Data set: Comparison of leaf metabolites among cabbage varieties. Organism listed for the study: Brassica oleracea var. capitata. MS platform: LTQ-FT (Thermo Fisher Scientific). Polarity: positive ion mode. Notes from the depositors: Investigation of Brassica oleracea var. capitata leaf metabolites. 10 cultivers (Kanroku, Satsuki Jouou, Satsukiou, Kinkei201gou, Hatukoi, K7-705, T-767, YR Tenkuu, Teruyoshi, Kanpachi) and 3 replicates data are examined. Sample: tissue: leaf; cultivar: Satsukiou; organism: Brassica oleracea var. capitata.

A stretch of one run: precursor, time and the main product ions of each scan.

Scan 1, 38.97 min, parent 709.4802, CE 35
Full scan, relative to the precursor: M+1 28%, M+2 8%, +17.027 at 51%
597.6469, 100.0; 597.0204, 28.7; 691.4833, 6.7; 611.5137, 5.9

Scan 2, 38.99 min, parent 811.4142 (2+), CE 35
736.5990, 100.0; 680.5362, 31.3; 679.8367, 24.8; 737.4470, 20.0; 788.1677, 18.5; 1164.5482, 14.8; 722.7294, 12.2; 666.1409, 11.9; 1165.6060, 10.1; 793.6920, 6.6; 1065.5194, 6.1; 1221.5419, 5.5; 1222.5685, 5.3; 1066.5603, 5.2; 727.8152, 5.0; 801.6458, 4.8; 994.3742, 4.2; 789.1232, 4.1; 792.9003, 3.3; 1166.6202, 3.3; 308.2505, 3.1; 995.5098, 2.5

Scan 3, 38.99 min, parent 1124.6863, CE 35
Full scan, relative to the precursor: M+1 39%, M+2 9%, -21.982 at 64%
1066.6265, 100.0; 1065.6029, 69.9; 1106.6980, 21.5; 1105.8123, 17.5; 995.7332, 6.4; 994.5658, 5.6; 1096.7603, 4.0; 1038.7537, 3.3; 1095.6230, 2.6; 1037.6996, 2.4

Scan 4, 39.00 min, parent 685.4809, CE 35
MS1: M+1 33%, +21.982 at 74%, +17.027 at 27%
573.3871, 100.0; 587.4593, 51.4; 667.6872, 37.8; 667.0473, 23.3; 317.2818, 18.4; 655.5588, 14.4; 476.4913, 9.1; 586.1158, 8.5; 500.1240, 8.3; 605.4927, 7.7; 659.7101, 5.8; 285.6924, 5.7; 481.1753, 5.6; 569.8826, 5.5; 349.2769, 5.4; 352.0250, 5.4; 415.0107, 5.0; 627.4856, 4.9; 304.0955, 4.7; 409.2871, 4.7; 653.3245, 4.7; 452.5349, 4.7; 405.1938, 4.3; 257.1569, 3.9; 430.3712, 3.5; 641.3110, 3.0; 356.1125, 2.4; 348.2762, 2.3; 555.9666, 2.2

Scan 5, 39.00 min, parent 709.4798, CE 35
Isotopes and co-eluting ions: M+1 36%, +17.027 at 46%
597.4924, 100.0; 596.4867, 8.5; 691.2145, 4.1; 611.5778, 3.5; 595.4135, 2.5

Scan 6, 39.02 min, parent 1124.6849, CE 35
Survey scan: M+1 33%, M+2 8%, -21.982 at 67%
1065.7363, 100.0; 1066.6306, 91.0; 1106.6825, 23.5; 1105.7021, 22.2; 994.6069, 8.1; 995.6460, 6.4; 1038.6519, 3.9; 1037.6553, 3.8; 1095.6359, 3.7; 1096.6831, 3.4; 863.4901, 2.6

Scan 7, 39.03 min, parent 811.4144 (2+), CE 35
736.9804, 100.0; 736.3306, 54.5; 680.4813, 34.2; 679.8087, 32.2; 722.9034, 18.8; 1164.5518, 18.7; 788.0899, 18.1; 1165.5404, 14.4; 666.5870, 11.7; 793.2422, 10.3; 728.0031, 9.5; 1065.4700, 7.5; 665.8119, 7.1; 801.6812, 6.5; 788.9041, 6.4; 1166.5828, 6.1; 1222.6165, 6.1; 1221.5789, 5.9; 994.5339, 5.7; 1066.5773, 5.2; 794.0187, 4.8; 737.9600, 4.1; 995.5234, 4.0; 308.2864, 3.5; 456.2908, 2.9; 1223.6152, 2.2; 780.3231, 2.2; 538.3988, 2.1

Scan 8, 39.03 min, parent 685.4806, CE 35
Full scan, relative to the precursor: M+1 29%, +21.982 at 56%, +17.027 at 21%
573.3155, 100.0; 587.3604, 40.5; 317.3647, 23.7; 667.2333, 13.6; 458.4268, 13.3; 591.2339, 8.8; 626.4473, 8.8; 293.2184, 8.7; 372.8968, 7.7; 335.1413, 6.6; 584.4936, 6.1; 573.9311, 5.6; 457.3088, 4.4; 474.4956, 4.3; 605.7459, 4.2; 473.3122, 4.2; 625.5172, 4.1; 658.0250, 4.1; 355.1238, 3.9; 648.7910, 3.6; 623.0091, 3.5; 415.2855, 3.5; 653.4948, 3.5; 577.2387, 3.4; 597.3096, 3.2; 481.6666, 3.1; 421.2808, 3.1; 333.3901, 3.1; 220.9711, 2.6; 271.2956, 2.4; 575.4059, 2.1; 320.9129, 2.0

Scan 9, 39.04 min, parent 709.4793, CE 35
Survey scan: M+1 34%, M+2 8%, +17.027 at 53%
597.4012, 100.0; 611.4667, 5.2; 579.3889, 2.7; 691.1635, 2.6; 453.1829, 2.4; 317.2087, 2.3

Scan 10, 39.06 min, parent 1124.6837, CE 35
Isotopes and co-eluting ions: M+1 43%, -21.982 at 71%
1066.6670, 100.0; 1065.6982, 92.7; 1106.6570, 25.4; 1105.6875, 22.9; 995.6514, 7.5; 994.5900, 6.9; 1038.6445, 3.8; 1037.6124, 3.5; 1096.7968, 3.4; 1095.5903, 3.2; 863.5055, 2.4; 864.5741, 2.0

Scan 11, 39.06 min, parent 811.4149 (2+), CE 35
736.6303, 100.0; 680.0920, 45.9; 737.4363, 17.9; 1164.5922, 17.0; 666.0561, 12.7; 681.0079, 11.0; 788.6080, 10.9; 1165.5791, 10.7; 722.7320, 10.1; 787.8648, 9.0; 1221.6708, 7.7; 1065.4751, 6.3; 727.8347, 5.8; 1222.6184, 5.5; 801.7822, 4.7; 1066.3942, 4.5; 794.1046, 4.4; 994.4772, 4.3; 793.2457, 3.8; 1166.6179, 3.3; 308.3120, 2.6; 995.4653, 2.5; 456.3271, 2.5; 723.4926, 2.4

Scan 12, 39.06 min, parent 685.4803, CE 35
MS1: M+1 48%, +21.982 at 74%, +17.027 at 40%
573.4038, 100.0; 317.1121, 64.7; 667.4316, 52.0; 587.4190, 52.0; 605.5342, 40.7; 643.3987, 21.5; 493.4012, 20.4; 400.9863, 18.2; 348.9554, 15.6; 429.6595, 13.0; 612.4583, 12.5; 342.0719, 9.4; 427.4648, 8.4; 411.2012, 8.2; 582.3685, 8.0; 293.3536, 7.8; 478.2709, 7.8; 513.3918, 7.5; 579.3989, 7.1; 405.2157, 7.0; 569.5703, 6.9; 499.0179, 5.8; 555.6703, 5.7; 508.3975, 5.4; 311.0237, 5.2; 403.1159, 5.0; 477.2200, 3.9; 638.5753, 3.7; 476.1014, 3.7; 445.0295, 3.3; 255.1545, 3.0; 473.0288, 2.7; 574.0952, 2.6

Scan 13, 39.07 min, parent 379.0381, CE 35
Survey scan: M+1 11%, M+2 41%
310.9693, 100.0; 310.0580, 41.4

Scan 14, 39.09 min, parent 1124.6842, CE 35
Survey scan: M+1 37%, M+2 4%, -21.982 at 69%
1066.6628, 100.0; 1065.7251, 91.7; 1106.6853, 25.9; 1105.7131, 19.7; 994.6321, 7.0; 995.7256, 6.6; 1038.6533, 3.6; 1037.7577, 3.3; 1096.7246, 3.0; 1095.7045, 2.7; 864.5253, 2.4; 863.4622, 2.3

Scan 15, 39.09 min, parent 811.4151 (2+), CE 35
736.6181, 100.0; 680.5101, 31.5; 679.8461, 25.0; 1164.5497, 14.8; 737.5010, 13.1; 666.0710, 12.8; 722.6832, 12.0; 1165.5814, 10.5; 787.8173, 9.4; 788.5300, 8.4; 1065.5662, 7.3; 801.7848, 6.5; 1221.5472, 6.3; 793.1486, 6.2; 1222.5649, 4.6; 727.8776, 4.4; 1066.5366, 4.0; 794.0793, 3.9; 994.4676, 3.4; 1166.4980, 3.4; 995.4515, 3.1; 308.3300, 2.9; 538.2269, 2.1

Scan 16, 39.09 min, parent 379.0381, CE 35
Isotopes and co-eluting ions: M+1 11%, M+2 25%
311.0225, 100.0; 310.1299, 39.8

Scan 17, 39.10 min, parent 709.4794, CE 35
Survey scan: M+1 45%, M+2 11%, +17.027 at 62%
597.4735, 100.0; 596.6784, 17.7; 561.5231, 4.4; 611.4372, 3.1; 691.3486, 3.0

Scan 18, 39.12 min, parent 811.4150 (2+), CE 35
736.6448, 100.0; 680.1613, 49.8; 737.4713, 33.0; 788.2405, 15.3; 1165.6316, 14.3; 1164.5884, 13.8; 722.7169, 13.4; 666.1661, 12.7; 681.0076, 12.6; 793.5264, 11.0; 1222.5581, 9.9; 728.1528, 6.5; 1166.5471, 6.2; 1065.5325, 5.5; 1066.5502, 5.1; 1221.5978, 4.8; 788.8503, 3.9; 801.6230, 3.4; 995.5158, 3.2; 538.2085, 2.9; 794.5468, 2.8; 308.2632, 2.8; 994.6240, 2.6; 667.0605, 2.6; 1223.5833, 2.5; 1067.4551, 2.3; 779.8834, 2.2; 802.5297, 2.2; 723.4724, 2.2

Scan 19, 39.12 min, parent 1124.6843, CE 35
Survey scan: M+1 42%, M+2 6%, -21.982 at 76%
1066.6482, 100.0; 1065.6614, 83.2; 1106.6903, 22.0; 1105.7717, 21.7; 995.5903, 6.9; 994.5876, 5.8; 1038.6405, 4.0; 1096.7457, 3.1; 1095.7316, 3.0; 864.5917, 2.4; 1037.7458, 2.3; 863.4967, 2.1

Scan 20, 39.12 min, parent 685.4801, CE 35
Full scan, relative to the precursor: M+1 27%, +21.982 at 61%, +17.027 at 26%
573.3394, 100.0; 587.3289, 81.2; 317.3718, 46.7; 267.2735, 38.9; 473.4782, 29.7; 667.3680, 17.2; 625.8545, 15.8; 613.1111, 12.7; 514.5500, 12.1; 445.4490, 11.8; 513.0556, 10.1; 387.0367, 9.4; 289.3275, 9.3; 657.4363, 8.2; 571.1063, 8.1; 359.4342, 7.8; 475.4691, 6.7; 299.3013, 6.2; 476.4141, 5.8; 205.0222, 5.4; 591.7087, 5.2; 680.4174, 5.0; 441.2168, 4.8; 653.2195, 4.4; 430.1586, 4.3; 283.2750, 3.9; 368.6805, 3.3; 405.3707, 3.3; 313.0090, 3.1; 428.0966, 2.9; 349.2497, 2.3; 488.3850, 2.3; 428.9956, 2.1

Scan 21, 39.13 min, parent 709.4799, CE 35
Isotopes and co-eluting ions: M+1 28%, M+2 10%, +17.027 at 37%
597.4174, 100.0; 611.4269, 2.8; 691.3987, 2.7; 579.5358, 2.4

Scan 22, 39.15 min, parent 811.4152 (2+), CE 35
736.6163, 100.0; 680.4805, 30.4; 679.8694, 25.4; 788.1693, 16.9; 1164.5037, 14.7; 737.5078, 13.6; 1165.5438, 10.4; 722.4717, 8.0; 723.1279, 7.9; 1065.4895, 7.6; 665.8476, 7.4; 666.5922, 6.8; 793.2254, 6.5; 1221.6565, 5.9; 801.7063, 5.8; 1066.5283, 5.3; 727.7502, 4.7; 1222.6454, 4.2; 994.4087, 4.2; 789.0919, 3.3; 793.9888, 3.1; 1166.5830, 3.1; 308.2306, 2.5; 995.5151, 2.2

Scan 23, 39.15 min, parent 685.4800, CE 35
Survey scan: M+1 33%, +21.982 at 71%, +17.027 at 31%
573.4121, 100.0; 587.3716, 63.8; 317.2408, 18.9; 667.2801, 16.8; 381.2125, 13.7; 429.1476, 12.5; 473.3504, 12.2; 423.2116, 12.0; 476.2432, 11.1; 521.8221, 10.5; 584.9760, 8.7; 653.6968, 8.5; 243.1567, 8.3; 627.0207, 7.6; 605.7246, 7.6; 217.2182, 6.5; 415.3486, 6.2; 656.4678, 6.0; 465.2336, 5.2; 522.9836, 5.1; 261.0811, 5.0; 333.4135, 5.0; 515.0240, 4.9; 625.3651, 4.5; 301.1281, 4.5; 472.1706, 4.2; 487.3286, 4.2; 405.0269, 4.0; 485.0525, 4.0; 331.2491, 3.6; 611.0148, 3.6; 517.4395, 3.5; 639.6085, 3.2; 407.2208, 3.0; 383.2795, 2.6; 271.0574, 2.3

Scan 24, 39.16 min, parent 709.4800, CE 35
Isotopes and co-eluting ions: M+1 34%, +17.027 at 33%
597.5478, 100.0; 611.4327, 4.0; 596.3581, 4.0; 691.2404, 3.2; 523.5901, 2.0

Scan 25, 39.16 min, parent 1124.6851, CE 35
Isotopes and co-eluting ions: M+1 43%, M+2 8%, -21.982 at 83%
1065.6798, 100.0; 1066.6339, 91.3; 1106.7083, 23.8; 1105.7047, 23.5; 994.6506, 8.0; 995.7617, 5.9; 1037.5984, 3.4; 1096.7808, 3.4; 1095.6136, 3.1; 1038.6896, 2.9; 863.5508, 2.5; 898.6078, 2.1

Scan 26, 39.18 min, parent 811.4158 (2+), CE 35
736.5821, 100.0; 679.8973, 36.2; 680.5180, 23.0; 788.1721, 20.0; 737.4598, 19.0; 1164.6660, 15.7; 666.1104, 14.0; 723.1065, 9.4; 1165.6530, 8.0; 1065.5083, 7.8; 801.7598, 6.9; 793.2614, 6.8; 722.3252, 6.6; 1221.6047, 6.2; 994.4056, 5.0; 1222.6772, 4.9; 728.1874, 4.4; 1066.5217, 3.9; 794.0914, 3.6; 995.5139, 2.8; 1166.6342, 2.8; 789.1152, 2.7; 666.9016, 2.7; 727.5690, 2.3; 308.3266, 2.1; 802.4733, 2.0

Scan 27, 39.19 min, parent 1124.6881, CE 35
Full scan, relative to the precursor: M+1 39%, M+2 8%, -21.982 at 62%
1065.7200, 100.0; 1066.6504, 83.6; 1105.7195, 23.4; 1106.6774, 21.5; 994.6085, 7.7; 995.5857, 7.0; 1095.6722, 3.6; 1038.6919, 3.5; 1037.6957, 3.5; 1096.7892, 3.4; 898.6364, 2.4; 863.3817, 2.3

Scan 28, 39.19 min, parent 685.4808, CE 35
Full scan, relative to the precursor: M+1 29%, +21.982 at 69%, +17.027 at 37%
573.3956, 100.0; 587.3129, 74.3; 667.5256, 29.0; 524.5717, 17.5; 653.1492, 14.4; 605.6990, 14.0; 418.9884, 12.9; 295.1266, 12.1; 317.2377, 11.3; 320.1668, 10.3; 429.2355, 10.1; 243.0298, 9.5; 299.0890, 8.4; 257.1990, 8.2; 405.0195, 7.9; 580.4887, 7.7; 373.1525, 7.1; 476.2070, 6.6; 341.2436, 5.8; 621.7408, 5.8; 669.4401, 5.6; 336.2746, 4.7; 572.1705, 4.7; 429.9757, 4.6; 591.0997, 4.2; 551.4664, 3.2

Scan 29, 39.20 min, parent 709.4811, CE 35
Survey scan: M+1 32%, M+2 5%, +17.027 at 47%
597.6038, 100.0; 596.9521, 26.0; 691.4239, 5.8; 579.5502, 3.5; 611.2671, 3.0

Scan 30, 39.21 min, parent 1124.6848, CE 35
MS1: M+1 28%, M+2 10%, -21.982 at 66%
1065.6647, 100.0; 1066.6539, 82.2; 1105.6650, 25.7; 1106.6426, 19.9; 994.5447, 7.7; 995.7301, 5.7; 1095.6213, 4.1; 1038.7357, 3.4; 1037.6680, 3.0; 1096.6501, 2.6; 863.3700, 2.4
